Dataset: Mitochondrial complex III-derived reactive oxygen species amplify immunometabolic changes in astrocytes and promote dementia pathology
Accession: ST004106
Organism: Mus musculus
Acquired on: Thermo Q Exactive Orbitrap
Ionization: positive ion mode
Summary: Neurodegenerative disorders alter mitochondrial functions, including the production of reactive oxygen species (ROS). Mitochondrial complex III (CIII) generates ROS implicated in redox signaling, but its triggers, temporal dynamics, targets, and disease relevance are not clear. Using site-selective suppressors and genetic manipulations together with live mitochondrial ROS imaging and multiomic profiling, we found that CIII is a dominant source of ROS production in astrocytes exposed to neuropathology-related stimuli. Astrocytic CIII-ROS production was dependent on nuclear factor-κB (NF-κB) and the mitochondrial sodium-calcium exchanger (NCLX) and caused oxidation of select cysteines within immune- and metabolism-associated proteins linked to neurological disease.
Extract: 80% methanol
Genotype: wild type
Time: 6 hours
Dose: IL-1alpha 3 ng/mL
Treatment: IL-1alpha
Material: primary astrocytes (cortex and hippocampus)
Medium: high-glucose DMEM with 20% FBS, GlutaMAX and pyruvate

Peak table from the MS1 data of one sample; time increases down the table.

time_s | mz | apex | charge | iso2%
946 | 185.068 | 3.1e4 | - | -
948 | 229.103 | 4.1e5 | 1 | 14
948 | 413.164 | 2.6e5 | 1 | -
948 | 315.187 | 2.3e5 | - | -
948 | 267.071 | 1.0e5 | - | -
948 | 435.145 | 8.1e4 | - | -
948 | 275.207 | 7.9e4 | - | -
948 | 131.083 | 6.6e4 | - | -
948 | 952.630 | 6.2e4 | - | -
948 | 308.217 | 5.0e4 | - | -
948 | 136.021 | 3.1e4 | - | -
949 | 191.076 | 3.0e5 | - | -
949 | 130.081 | 1.2e5 | - | -
949 | 327.079 | 9.2e4 | - | -
949 | 146.165 | 8.8e4 | - | -
949 | 147.126 | 8.2e4 | - | -
949 | 102.091 | 6.9e4 | - | -
949 | 337.169 | 6.7e4 | - | -
949 | 311.035 | 4.7e4 | - | -
949 | 600.072 | 4.3e4 | - | -
949 | 159.113 | 3.5e4 | - | -
949 | 559.268 | 3.3e4 | - | -
949 | 110.071 | 3.2e4 | - | -
949 | 345.048 | 3.1e4 | - | -
950 | 251.085 | 1.0e5 | - | -
950 | 511.138 | 1.0e5 | - | -
950 | 149.023 | 4.3e4 | - | -
950 | 415.152 | 3.6e4 | - | -
950 | 268.060 | 3.3e4 | - | -
952 | 104.082 | 5.7e4 | - | -
952 | 269.056 | 4.3e4 | - | -
952 | 406.061 | 3.3e4 | - | -
953 | 166.054 | 1.7e5 | - | -
953 | 387.030 | 1.1e5 | - | -
953 | 320.217 | 8.5e4 | - | -
953 | 329.068 | 5.3e4 | - | -
953 | 118.082 | 5.2e4 | - | -
953 | 363.046 | 3.2e4 | - | -
953 | 997.233 | 3.2e4 | - | -
954 | 289.040 | 1.1e5 | - | -
954 | 425.014 | 5.7e4 | - | -
955 | 267.058 | 2.4e5 | - | -
955 | 365.035 | 1.5e5 | - | -
955 | 142.086 | 4.8e4 | - | -
955 | 486.981 | 3.1e4 | - | -
955 | 461.022 | 3.0e4 | - | -
957 | 250.037 | 9.2e4 | - | -
957 | 483.002 | 3.7e4 | - | -
958 | 387.017 | 9.1e4 | - | -
958 | 446.996 | 3.6e4 | - | -
958 | 178.122 | 3.6e4 | - | -
958 | 714.809 | 3.5e4 | - | -
959 | 484.994 | 5.9e4 | - | -
959 | 408.999 | 3.5e4 | - | -
960 | 162.076 | 3.6e5 | - | -
960 | 114.066 | 3.5e5 | - | -
960 | 258.109 | 2.7e5 | - | -
960 | 132.076 | 2.6e5 | - | -
960 | 342.139 | 2.4e5 | - | -
960 | 180.086 | 9.2e4 | - | -
960 | 195.036 | 4.2e4 | - | -
960 | 138.066 | 3.6e4 | - | -
960 | 148.080 | 3.5e4 | - | -
960 | 261.120 | 3.0e4 | - | -
962 | 142.035 | 6.7e4 | - | -
964 | 125.107 | 5.3e4 | - | -
964 | 168.052 | 3.6e4 | - | -
964 | 157.097 | 3.5e4 | - | -
966 | 343.193 | 3.3e4 | - | -
967 | 90.091 | 5.7e4 | - | -
967 | 124.076 | 4.6e4 | - | -
968 | 175.109 | 1.9e5 | - | -
969 | 109.076 | 3.2e4 | - | -
971 | 117.074 | 4.0e4 | - | -
972 | 184.045 | 1.2e5 | - | -
972 | 167.055 | 5.8e4 | - | -
972 | 175.087 | 3.6e4 | - | -
972 | 87.078 | 3.5e4 | - | -
973 | 181.162 | 6.7e4 | - | -
973 | 329.005 | 5.0e4 | - | -
973 | 368.196 | 3.6e4 | - | -
973 | 172.133 | 3.2e4 | - | -
973 | 174.112 | 3.2e4 | - | -
974 | 70.065 | 1.7e5 | - | -
974 | 175.131 | 1.6e5 | - | -
974 | 386.206 | 1.5e5 | 1 | -
974 | 213.074 | 7.6e4 | - | -
974 | 298.135 | 7.1e4 | - | -
974 | 151.086 | 5.0e4 | - | -
974 | 373.054 | 3.9e4 | - | -
974 | 102.066 | 3.8e4 | - | -
974 | 100.112 | 3.3e4 | - | -
974 | 901.835 | 3.2e4 | - | -
976 | 279.091 | 1.3e5 | - | -
976 | 513.000 | 6.5e4 | - | -
976 | 207.081 | 6.4e4 | - | -
976 | 253.095 | 6.2e4 | - | -
976 | 469.175 | 5.3e4 | - | -
976 | 184.062 | 3.6e4 | - | -
977 | 317.059 | 2.0e5 | - | -
977 | 257.109 | 1.9e5 | - | -
977 | 393.041 | 1.2e5 | 1 | -
977 | 415.023 | 9.9e4 | - | -
977 | 157.108 | 8.3e4 | - | -
977 | 237.196 | 7.8e4 | - | -
977 | 114.102 | 4.8e4 | - | -
977 | 171.095 | 4.7e4 | - | -
977 | 491.171 | 4.0e4 | - | -
977 | 357.074 | 4.0e4 | - | -
977 | 318.048 | 3.6e4 | - | -
977 | 116.107 | 3.1e4 | - | -
977 | 131.129 | 3.1e4 | - | -
977 | 73.063 | 3.0e4 | - | -
978 | 349.230 | 2.7e5 | 1 | -
978 | 219.082 | 2.0e5 | - | -
978 | 371.212 | 1.3e5 | - | -
978 | 336.091 | 1.2e5 | - | -
978 | 295.065 | 1.2e5 | - | -
978 | 179.089 | 4.4e4 | - | -
978 | 172.169 | 4.0e4 | - | -
978 | 154.061 | 3.6e4 | - | -
978 | 180.074 | 3.4e4 | - | -
978 | 339.041 | 3.4e4 | - | -
978 | 437.018 | 3.3e4 | - | -
978 | 292.197 | 3.1e4 | - | -
978 | 434.068 | 3.0e4 | - | -
979 | 295.077 | 3.9e5 | 1 | -
979 | 70.065 | 1.5e5 | - | -
979 | 355.085 | 1.1e5 | - | -
979 | 175.101 | 9.0e4 | - | -
979 | 415.036 | 7.2e4 | - | -
979 | 491.018 | 7.1e4 | - | -
979 | 118.082 | 5.0e4 | - | -
979 | 469.189 | 4.4e4 | - | -
979 | 361.094 | 3.2e4 | - | -
981 | 371.199 | 4.9e4 | - | -
981 | 906.667 | 4.2e4 | - | -
981 | 901.928 | 3.7e4 | - | -
982 | 102.128 | 1.8e5 | - | -
982 | 902.109 | 6.4e4 | - | -
982 | 511.011 | 3.2e4 | - | -
982 | 238.180 | 3.1e4 | - | -
983 | 317.046 | 1.4e5 | - | -
983 | 89.060 | 6.5e4 | - | -
983 | 118.082 | 5.3e4 | - | -
983 | 202.122 | 4.0e4 | - | -
983 | 221.017 | 3.8e4 | - | -
984 | 118.089 | 1.1e5 | - | -
984 | 175.142 | 5.2e4 | - | -
984 | 118.091 | 4.6e4 | - | -
986 | 902.017 | 3.7e4 | - | -
986 | 164.143 | 3.5e4 | - | -
986 | 901.835 | 3.3e4 | - | -
987 | 227.069 | 6.2e4 | - | -
987 | 175.088 | 3.5e4 | - | -
993 | 373.321 | 4.0e4 | - | -
993 | 401.897 | 3.5e4 | - | -
995 | 322.965 | 8.1e4 | - | -
995 | 126.091 | 3.3e4 | - | -
995 | 228.064 | 3.3e4 | - | -
996 | 414.884 | 4.8e4 | - | -
996 | 264.028 | 3.4e4 | - | -
997 | 436.866 | 3.1e4 | - | -
1000 | 190.138 | 9.4e4 | - | -
1000 | 118.082 | 4.2e4 | - | -
1000 | 380.857 | 3.7e4 | - | -
1001 | 357.933 | 8.7e4 | - | -
1001 | 116.143 | 5.7e4 | - | -
1001 | 264.011 | 5.1e4 | - | -
1003 | 300.983 | 1.6e5 | - | -
1004 | 412.894 | 5.3e4 | - | -
1010 | 385.072 | 7.6e4 | - | -
1010 | 207.081 | 6.5e4 | - | -
1010 | 464.004 | 5.2e4 | - | -
1012 | 304.066 | 1.5e5 | 1 | -
1012 | 366.040 | 1.2e5 | - | -
1012 | 360.032 | 1.1e5 | - | -
1012 | 464.017 | 8.4e4 | - | -
1012 | 665.128 | 4.3e4 | - | -
1012 | 561.981 | 4.2e4 | - | -
1012 | 276.071 | 4.0e4 | - | -
1012 | 286.055 | 3.6e4 | - | -
1012 | 539.999 | 3.2e4 | - | -
1013 | 442.022 | 6.8e4 | - | -
1013 | 407.054 | 3.8e4 | - | -
1014 | 194.044 | 3.3e4 | - | -
1015 | 118.082 | 5.3e4 | - | -
1015 | 226.072 | 4.6e4 | - | -
1015 | 265.025 | 3.8e4 | - | -
1021 | 902.019 | 3.2e4 | - | -
1026 | 140.034 | 3.1e4 | - | -
1030 | 300.891 | 6.3e4 | - | -
1030 | 158.922 | 5.2e4 | - | -
1031 | 234.077 | 1.4e5 | - | -
1031 | 298.944 | 6.6e4 | - | -
1031 | 456.857 | 4.4e4 | - | -
1031 | 363.941 | 3.1e4 | - | -
1032 | 98.071 | 4.1e5 | - | -
1032 | 227.060 | 3.2e5 | - | -
1032 | 162.034 | 8.2e4 | - | -
1032 | 379.915 | 8.2e4 | - | -
1032 | 458.847 | 5.0e4 | - | -
1032 | 245.980 | 3.4e4 | - | -
1034 | 203.060 | 1.3e5 | - | -
1035 | 100.075 | 2.0e5 | - | -
1036 | 262.906 | 1.3e5 | - | -
1036 | 341.959 | 3.8e4 | - | -
1036 | 223.041 | 3.6e4 | - | -
1036 | 344.897 | 3.5e4 | - | -
1036 | 259.956 | 3.3e4 | - | -
1036 | 461.905 | 3.2e4 | - | -
1038 | 243.983 | 2.2e5 | 1 | -
1038 | 203.006 | 1.5e5 | - | -
1039 | 240.011 | 8.3e4 | - | -
1039 | 210.100 | 5.1e4 | - | -
1039 | 168.052 | 3.3e4 | - | -
1039 | 339.970 | 3.1e4 | - | -
1040 | 432.887 | 4.8e4 | - | -
1042 | 247.003 | 1.4e5 | - | -
1042 | 331.944 | 5.7e4 | - | -
1042 | 198.000 | 5.4e4 | - | -
1042 | 355.944 | 4.3e4 | - | -
1042 | 313.933 | 3.9e4 | - | -
1043 | 322.915 | 5.6e4 | - | -
1043 | 265.965 | 4.6e4 | - | -
1043 | 306.941 | 4.5e4 | - | -
1043 | 377.925 | 3.9e4 | - | -
1043 | 374.903 | 3.7e4 | - | -
1043 | 299.978 | 3.4e4 | - | -
1046 | 204.044 | 6.5e4 | - | -
1046 | 261.120 | 4.9e4 | - | -
1046 | 285.009 | 4.0e4 | - | -
1047 | 161.117 | 4.4e4 | - | -
1047 | 118.082 | 4.4e4 | - | -
1047 | 359.915 | 3.6e4 | - | -
1050 | 240.924 | 7.5e4 | - | -
1050 | 202.056 | 5.4e4 | - | -
1050 | 454.869 | 4.9e4 | - | -
1050 | 281.938 | 4.0e4 | - | -
1050 | 337.933 | 3.6e4 | - | -
1050 | 393.297 | 3.1e4 | - | -
1051 | 206.027 | 1.8e5 | - | -
1051 | 183.974 | 1.4e5 | - | -
1051 | 222.001 | 1.2e5 | - | -
1052 | 275.978 | 7.6e4 | - | -
1052 | 351.937 | 4.0e4 | - | -
